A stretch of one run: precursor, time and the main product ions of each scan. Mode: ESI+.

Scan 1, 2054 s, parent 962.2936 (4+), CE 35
360.0752:11 473.0447:9 572.0238:14 746.1786:3 817.2875:7 834.2632:4 836.1284:8 846.4380:19 879.4029:52 917.0109:23 1003.7077:19 1004.6381:6 1037.4779:26 1085.8430:9 1091.2190:3 1091.9304:100 1093.2205:4 1096.2085:12 1097.3848:4 1118.6863:17 1124.8958:57 1125.9036:3 1156.5012:4 1162.4011:7 1209.2280:16 1210.3182:3 1268.8989:7 1308.3051:5

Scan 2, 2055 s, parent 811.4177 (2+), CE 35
308.2436:5 456.1813:5 555.2404:3 665.8323:13 666.5865:12 680.0938:87 681.0781:15 722.6346:25 723.4431:7 727.4168:4 728.0918:8 736.2966:100 736.9108:96 737.5392:30 788.1445:35 789.0779:7 793.2252:13 794.0432:7 801.7198:14 994.4135:8 995.4847:4 1065.4414:15 1066.4949:8 1164.4935:32 1165.5181:19 1166.5748:5 1221.5641:11 1222.5587:8

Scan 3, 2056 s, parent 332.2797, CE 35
296.3189:8 314.2064:100

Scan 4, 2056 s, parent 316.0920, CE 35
212.2677:11 242.2422:45 269.2684:5 275.1132:3 279.3283:8 280.2539:46 288.2302:3 297.2956:48 298.3613:100

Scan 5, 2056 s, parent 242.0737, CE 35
71.0615:8 72.0561:9 83.0068:9 83.9845:14 85.0616:29 85.8967:13 93.0479:22 129.8656:27 144.1176:8 144.8176:11 163.1840:6 166.1099:13 166.8267:14 168.0513:30 170.1460:41 171.1096:13 177.9066:27 188.0300:12 198.0349:32 198.9918:18 200.0806:13 201.0075:71 203.9909:87 206.1013:13 214.2228:50 220.9400:88 221.7794:100 225.0930:12

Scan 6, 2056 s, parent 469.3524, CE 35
335.2634:5 355.0341:8 368.0745:3 376.7926:6 423.1488:7 425.0016:31 425.9955:22 428.1444:5 433.0377:6 451.2077:30 452.9488:100 454.0537:45 454.9941:8 459.9693:3

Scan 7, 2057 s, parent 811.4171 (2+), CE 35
308.2568:4 456.2549:3 666.0828:20 667.0502:7 679.8491:46 680.5550:43 681.4257:4 722.6155:20 723.6157:3 727.7820:10 728.6025:3 736.2590:100 737.0334:98 737.9913:3 788.1091:32 788.9518:7 793.2026:9 793.9736:8 801.7354:10 994.4062:8 995.4971:5 1065.4596:12 1066.4600:8 1164.5203:28 1165.5437:16 1166.5334:9 1221.5195:10 1222.5076:8

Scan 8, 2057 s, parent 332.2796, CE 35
296.4307:7 314.1786:100

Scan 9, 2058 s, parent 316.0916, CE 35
212.2624:10 250.1578:10 251.3055:5 261.0519:5 268.2938:4 269.2463:4 279.3098:3 280.3282:41 297.2608:39 298.3051:100

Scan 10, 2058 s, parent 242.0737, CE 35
80.9005:17 96.9919:23 98.0492:8 110.9959:9 120.9620:19 138.0345:9 139.0770:17 152.9039:7 155.9206:10 165.9717:12 168.0798:11 170.0244:22 176.1019:12 178.0202:33 180.0739:9 181.0844:20 184.0357:27 196.1462:49 198.1627:15 198.9915:30 201.1227:32 204.0871:50 205.1086:26 205.9776:41 211.1534:22 224.2843:100 234.1171:55 235.0551:37

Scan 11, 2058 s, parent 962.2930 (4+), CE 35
360.0648:9 473.0776:14 572.1400:11 783.4637:3 817.2910:10 834.4164:6 836.0097:8 846.2378:17 879.3098:42 880.3525:3 917.0801:28 1003.7507:28 1037.2030:9 1037.8662:8 1085.7546:11 1091.8789:100 1096.0735:13 1118.3972:16 1119.1810:4 1124.8970:69 1162.2954:12 1162.9740:3 1174.7916:4 1209.1963:14 1210.2354:5 1268.9111:6 1308.2465:6 1309.0947:4

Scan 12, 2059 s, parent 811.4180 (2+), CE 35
308.2353:3 666.1364:12 680.1046:47 681.0255:9 722.3775:6 723.1578:7 727.6837:3 736.5848:100 737.5316:22 787.8863:11 788.5916:14 793.1587:9 794.1437:3 801.7157:9 994.3972:4 1065.4929:7 1066.5140:4 1164.5408:15 1165.5300:12 1166.5273:3 1221.6056:7 1222.5780:5

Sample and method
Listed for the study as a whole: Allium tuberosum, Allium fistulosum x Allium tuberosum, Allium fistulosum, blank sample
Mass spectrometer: LTQ-FT (Thermo Fisher Scientific)
Sample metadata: organism: Allium fistulosum x Allium tuberosum; cultivar: Nakamidori; tissue: leaf
Title: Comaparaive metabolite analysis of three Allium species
